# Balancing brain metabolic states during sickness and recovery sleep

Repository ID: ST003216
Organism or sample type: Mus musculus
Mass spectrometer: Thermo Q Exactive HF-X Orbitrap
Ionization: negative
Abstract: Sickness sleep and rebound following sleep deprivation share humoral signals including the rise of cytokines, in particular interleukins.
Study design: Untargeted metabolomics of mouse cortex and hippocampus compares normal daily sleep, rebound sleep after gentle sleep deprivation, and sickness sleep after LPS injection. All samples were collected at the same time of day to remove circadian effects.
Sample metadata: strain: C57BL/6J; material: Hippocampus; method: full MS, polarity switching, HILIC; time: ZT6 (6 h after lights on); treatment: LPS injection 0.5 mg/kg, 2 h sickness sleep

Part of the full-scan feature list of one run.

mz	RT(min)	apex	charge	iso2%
386.1124	8.34	6.9e5	1	-
88.0120	8.34	6.8e5	-	-
234.9913	8.34	6.4e5	-	-
572.0799	8.34	6.2e5	-	-
172.9007	8.34	5.9e5	-	-
278.9983	8.34	5.4e5	-	-
83.0138	8.34	4.9e5	-	-
86.0009	8.34	3.1e5	-	-
121.0293	8.36	4.3e6	-	-
138.0195	8.36	3.7e6	-	-
358.0461	8.36	3.5e6	1	49
143.1076	8.36	3.2e6	1	-
253.0019	8.36	2.0e6	1	-
375.0373	8.36	1.4e6	-	-
84.0090	8.36	1.3e6	-	-
99.0087	8.36	1.1e6	-	-
322.0211	8.36	9.8e5	-	-
174.3523	8.36	6.1e5	-	-
175.7007	8.36	6.1e5	-	-
263.0704	8.36	5.3e5	-	-
420.0829	8.36	4.2e5	-	-
375.0021	8.36	4.0e5	-	-
127.0035	8.36	3.9e5	-	-
217.0034	8.36	3.2e5	-	-
157.1232	8.38	4.2e6	-	-
101.0606	8.38	4.0e6	-	-
335.0949	8.38	1.4e6	-	-
321.0133	8.38	5.2e5	-	-
257.0066	8.38	4.4e5	-	-
207.0144	8.38	3.0e5	-	-
175.0423	8.40	3.3e6	1	-
271.0038	8.40	1.7e6	-	-
175.0369	8.40	5.4e5	-	-
302.0349	8.40	4.0e5	-	-
175.0210	8.42	3.1e6	1	-
79.9573	8.42	2.3e6	-	-
123.0613	8.42	1.4e6	-	-
175.0316	8.42	8.3e5	-	-
134.0470	8.42	3.6e5	-	-
299.0534	8.44	9.7e5	-	-
239.1148	8.44	3.5e5	-	-
94.9903	8.44	3.3e5	-	-
126.0113	8.46	2.6e6	-	-
94.0378	8.46	3.3e5	-	-
78.9589	8.48	1.0e6	-	-
115.0763	8.49	4.5e6	-	-
101.0607	8.49	4.2e6	-	-
157.1232	8.49	4.1e6	-	-
121.0295	8.49	3.8e6	-	-
87.0450	8.49	3.2e6	-	-
624.0662	8.53	1.8e6	1	22
123.9818	8.53	1.2e6	-	-
749.0813	8.53	1.2e6	-	-
81.9530	8.53	8.9e5	-	-
874.0966	8.53	7.3e5	1	33
133.0869	8.53	3.0e5	-	-
751.0769	8.53	2.8e5	-	-
111.9470	8.55	2.1e6	-	-
124.0030	8.55	2.0e6	-	-
124.0007	8.55	1.2e6	-	-
106.9807	8.55	1.1e6	-	-
250.0211	8.55	7.3e5	-	-
374.0363	8.55	4.1e5	-	-
167.9970	8.55	3.6e5	-	-
189.0879	8.55	3.5e5	-	-
631.1395	8.57	9.0e5	-	-
123.6060	8.57	8.0e5	-	-
124.4103	8.57	7.5e5	-	-
254.0338	8.57	4.5e5	-	-
320.0998	8.57	4.1e5	-	-
219.1752	8.59	3.3e6	-	-
125.0042	8.59	3.2e6	-	-
506.1244	8.59	1.6e6	1	-
76.9700	8.59	8.0e5	-	-
167.0113	8.59	5.0e5	-	-
756.1543	8.59	4.6e5	-	-
80.9650	8.59	4.3e5	-	-
78.9590	8.61	2.8e6	-	-
130.0619	8.61	1.9e6	-	-
181.0270	8.61	1.3e6	-	-
152.9956	8.61	1.2e6	-	-
226.0484	8.62	4.1e6	1	-
195.0508	8.62	1.6e6	-	-
242.0798	8.62	9.1e5	-	-
230.0194	8.62	4.1e5	-	-
428.1087	8.62	3.8e5	-	-
157.1232	8.64	3.9e6	-	-
112.0515	8.64	1.3e6	-	-
121.0294	8.66	3.7e6	-	-
96.9695	8.66	1.9e6	-	-
316.0340	8.66	5.2e5	-	-
387.1649	8.68	3.2e6	1	-
87.0451	8.68	3.0e6	-	-
129.0920	8.68	2.2e6	-	-
347.0527	8.68	9.8e5	-	-
88.0463	8.68	7.4e5	-	-
130.0226	8.68	3.1e5	-	-
471.0702	8.70	3.9e6	1	-
87.0087	8.70	3.3e6	-	-
255.0768	8.70	3.7e5	-	-
